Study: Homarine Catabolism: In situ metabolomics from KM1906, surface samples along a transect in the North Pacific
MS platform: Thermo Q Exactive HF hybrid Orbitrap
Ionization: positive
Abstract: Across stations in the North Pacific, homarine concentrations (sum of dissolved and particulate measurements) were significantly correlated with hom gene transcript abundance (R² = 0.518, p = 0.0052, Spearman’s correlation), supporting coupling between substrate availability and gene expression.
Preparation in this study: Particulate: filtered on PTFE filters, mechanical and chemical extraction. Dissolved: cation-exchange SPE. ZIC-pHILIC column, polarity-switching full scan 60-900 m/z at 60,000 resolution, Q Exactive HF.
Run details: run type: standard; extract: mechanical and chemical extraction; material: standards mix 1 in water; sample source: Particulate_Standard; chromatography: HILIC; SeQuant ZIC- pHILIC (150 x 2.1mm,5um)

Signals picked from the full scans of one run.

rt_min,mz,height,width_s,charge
0.07,231.116,1.5e7,4,1
0.07,60.045,3.8e6,3,-
0.07,61.040,2.9e6,3,-
0.07,102.092,7.0e5,19,-
0.07,229.072,2.9e5,6,-
0.07,116.071,2.0e5,6,-
0.08,113.108,1.2e8,3,-
0.08,88.076,3.0e7,3,1
0.08,132.102,1.7e7,3,-
0.08,112.076,9.9e6,5,-
0.08,114.092,8.1e6,3,-
0.08,130.086,7.3e6,3,-
0.08,70.066,6.2e6,3,-
0.08,100.113,2.2e6,3,-
0.08,86.061,2.0e6,4,-
0.08,100.051,9.8e5,3,-
0.08,80.050,8.7e5,5,-
0.08,84.081,3.3e5,4,-
0.08,90.092,3.0e5,4,-
0.08,260.151,2.8e5,3,-
0.08,122.097,1.7e5,7,-
0.08,68.050,1.5e5,6,-
0.08,124.112,1.1e5,4,-
0.08,99.056,1.1e5,5,-
0.10,111.092,7.6e7,3,-
0.10,74.097,3.0e7,6,1
0.10,72.081,2.7e7,4,1
0.10,116.107,9.0e6,3,-
0.10,94.066,1.3e6,5,-
0.10,131.118,1.3e6,12,-
0.12,89.108,4.2e5,27,-
0.12,128.954,3.3e5,5,-
0.13,87.092,1.6e6,11,-
0.13,383.400,4.4e5,6,1
0.13,289.249,1.4e5,87,-
0.15,339.264,5.6e5,99,1
0.15,194.085,5.0e5,79,-
0.15,520.356,3.7e5,22,1
0.15,324.077,3.5e5,7,-
0.15,431.385,1.5e5,129,1
0.16,363.088,1.1e5,8,-
0.21,93.022,3.0e5,16,-
0.26,296.046,3.4e6,281,-
0.26,341.104,4.8e5,92,-
0.26,309.041,2.0e5,92,-
0.26,286.117,1.4e5,48,-
0.33,269.035,3.6e5,281,-
0.33,297.050,1.4e5,145,-
0.43,125.071,2.2e5,34,-
0.43,88.113,1.6e5,87,-
0.58,112.062,1.4e5,18,-
0.60,163.133,3.4e5,564,-
0.64,259.148,2.4e5,27,-
0.83,112.076,2.8e5,26,-
0.97,75.100,1.4e5,69,-
1.19,130.159,1.8e5,69,-
1.39,564.143,2.8e5,9,1
1.39,592.174,2.3e5,9,1
1.44,464.374,1.2e5,9,1
1.45,419.316,1.1e5,8,1
1.48,432.118,2.4e6,8,1
1.48,460.150,2.2e6,8,1
1.48,437.074,7.3e5,8,1
1.48,87.092,3.9e5,53,-
1.48,415.092,2.6e5,8,1
1.48,133.032,1.5e5,8,-
1.48,283.067,1.4e5,8,-
1.48,265.056,1.2e5,7,-
1.48,518.155,1.1e5,8,1
1.56,404.207,3.3e5,11,1
1.56,387.180,3.0e5,10,1
1.56,190.050,1.9e5,10,1
1.56,356.156,1.8e5,10,1
1.58,149.023,2.0e6,11,1
1.58,223.097,6.5e5,10,1
1.58,432.238,3.2e5,12,1
1.59,177.055,7.1e5,10,1
1.59,268.155,1.7e5,9,1
1.67,158.154,1.7e5,215,-
1.74,305.049,1.4e6,8,1
1.74,260.165,5.9e5,15,1
1.74,328.125,4.6e5,7,1
1.74,327.031,1.3e5,9,1
1.75,160.097,1.2e5,6,-
1.78,180.102,6.4e5,8,1
1.78,146.118,4.9e5,7,1
1.78,120.081,4.0e5,8,1
1.80,86.097,1.1e5,9,-
1.81,112.062,2.0e5,11,-
1.84,164.074,5.9e5,7,1
1.84,226.180,2.9e5,118,1
1.84,244.191,2.5e5,106,1
1.91,172.133,4.1e5,8,1
1.95,130.159,2.0e5,72,-
1.98,87.045,3.2e6,6,1
1.98,196.101,4.0e5,5,-
1.98,136.076,1.3e5,9,-
2.00,151.042,7.5e6,6,1
2.00,119.016,8.4e5,6,1
2.00,196.097,3.5e5,9,1
